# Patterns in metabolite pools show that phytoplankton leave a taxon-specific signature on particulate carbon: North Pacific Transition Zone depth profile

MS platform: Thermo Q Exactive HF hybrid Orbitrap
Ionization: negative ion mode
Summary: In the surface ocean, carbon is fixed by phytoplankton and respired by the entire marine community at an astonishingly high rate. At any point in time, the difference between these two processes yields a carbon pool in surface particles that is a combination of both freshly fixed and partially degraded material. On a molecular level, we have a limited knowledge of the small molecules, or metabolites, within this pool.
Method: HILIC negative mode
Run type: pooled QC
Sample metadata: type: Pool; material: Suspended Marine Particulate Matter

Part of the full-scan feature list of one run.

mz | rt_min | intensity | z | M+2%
134.035 | 11.87 | 3.6e5 | - | -
120.056 | 11.87 | 3.2e5 | - | -
157.051 | 11.87 | 3.1e5 | - | -
171.067 | 11.87 | 2.8e5 | - | -
105.045 | 11.87 | 2.3e5 | - | -
81.045 | 11.87 | 1.8e5 | - | -
86.024 | 11.87 | 1.5e5 | - | -
95.024 | 11.87 | 1.0e5 | - | -
206.047 | 11.89 | 1.6e5 | - | -
170.996 | 11.89 | 1.1e5 | - | -
116.906 | 11.89 | 8.4e4 | - | -
104.034 | 11.90 | 2.0e5 | - | -
144.975 | 11.90 | 9.7e4 | - | -
196.064 | 11.93 | 9.5e4 | - | -
171.139 | 11.95 | 1.3e5 | - | -
60.957 | 11.96 | 2.8e5 | - | -
346.057 | 11.98 | 4.0e5 | - | -
146.045 | 11.98 | 2.9e5 | - | -
118.040 | 11.98 | 2.4e5 | - | -
124.051 | 11.98 | 1.5e5 | - | -
61.018 | 11.99 | 3.0e5 | - | -
249.971 | 11.99 | 8.4e4 | - | -
147.029 | 12.01 | 2.7e5 | - | -
74.024 | 12.01 | 1.8e5 | - | -
373.023 | 12.01 | 1.2e5 | - | -
80.011 | 12.03 | 1.0e5 | - | -
117.018 | 12.04 | 1.1e5 | - | -
72.992 | 12.04 | 1.0e5 | - | -
222.791 | 12.04 | 9.4e4 | - | -
85.028 | 12.04 | 8.7e4 | - | -
91.039 | 12.04 | 7.8e4 | - | -
134.894 | 12.11 | 3.4e5 | - | -
131.036 | 12.11 | 2.2e5 | - | -
92.024 | 12.11 | 2.0e5 | - | -
163.062 | 12.11 | 1.7e5 | - | -
61.009 | 12.11 | 1.6e5 | - | -
118.040 | 12.11 | 1.3e5 | - | -
199.170 | 12.11 | 1.1e5 | - | -
171.831 | 12.12 | 2.9e5 | - | -
174.889 | 12.12 | 1.9e5 | - | -
61.005 | 12.12 | 1.6e5 | - | -
214.049 | 12.12 | 1.6e5 | - | -
206.047 | 12.12 | 1.5e5 | - | -
116.928 | 12.12 | 1.2e5 | - | -
249.977 | 12.14 | 2.3e5 | - | -
196.065 | 12.14 | 8.3e4 | - | -
229.049 | 12.18 | 1.1e5 | - | -
120.056 | 12.21 | 1.3e5 | - | -
193.072 | 12.21 | 1.1e5 | - | -
162.960 | 12.23 | 1.7e5 | - | -
161.045 | 12.23 | 1.1e5 | - | -
170.996 | 12.24 | 1.1e5 | - | -
168.050 | 12.24 | 1.0e5 | - | -
135.029 | 12.24 | 9.5e4 | - | -
227.558 | 12.26 | 2.2e5 | - | -
85.028 | 12.26 | 1.1e5 | - | -
136.051 | 12.28 | 1.7e5 | - | -
148.051 | 12.28 | 1.6e5 | - | -
82.040 | 12.28 | 1.5e5 | - | -
121.051 | 12.28 | 1.1e5 | - | -
116.906 | 12.28 | 9.7e4 | - | -
111.019 | 12.28 | 9.2e4 | - | -
138.019 | 12.29 | 1.5e5 | - | -
68.013 | 12.31 | 2.4e5 | - | -
159.067 | 12.31 | 1.3e5 | - | -
88.003 | 12.31 | 1.2e5 | - | -
110.035 | 12.31 | 1.1e5 | - | -
134.035 | 12.31 | 1.1e5 | - | -
138.066 | 12.31 | 9.0e4 | - | -
100.960 | 12.31 | 6.2e4 | - | -
60.974 | 12.32 | 2.2e5 | - | -
204.004 | 12.32 | 1.7e5 | - | -
241.996 | 12.32 | 1.0e5 | - | -
61.036 | 12.34 | 2.9e5 | - | -
208.020 | 12.34 | 1.6e5 | - | -
98.024 | 12.34 | 1.1e5 | - | -
143.071 | 12.34 | 9.9e4 | - | -
357.134 | 12.34 | 9.9e4 | - | -
168.027 | 12.35 | 3.9e5 | - | -
315.082 | 12.35 | 1.8e5 | - | -
202.003 | 12.37 | 1.3e5 | - | -
213.073 | 12.37 | 9.5e4 | - | -
225.987 | 12.37 | 9.2e4 | - | -
128.034 | 12.38 | 3.5e5 | - | -
227.554 | 12.41 | 1.7e5 | - | -
226.054 | 12.41 | 1.1e5 | - | -
162.960 | 12.41 | 1.0e5 | - | -
116.906 | 12.41 | 8.3e4 | - | -
157.050 | 12.43 | 1.9e5 | - | -
225.796 | 12.43 | 1.9e5 | - | -
123.055 | 12.43 | 1.5e5 | - | -
120.056 | 12.43 | 1.2e5 | - | -
61.010 | 12.46 | 1.7e5 | - | -
101.035 | 12.46 | 1.5e5 | - | -
132.056 | 12.47 | 3.4e5 | - | -
375.132 | 12.47 | 2.5e5 | - | -
80.011 | 12.47 | 1.2e5 | - | -
199.170 | 12.47 | 1.1e5 | - | -
391.124 | 12.49 | 3.4e5 | - | -
352.147 | 12.49 | 2.5e5 | - | -
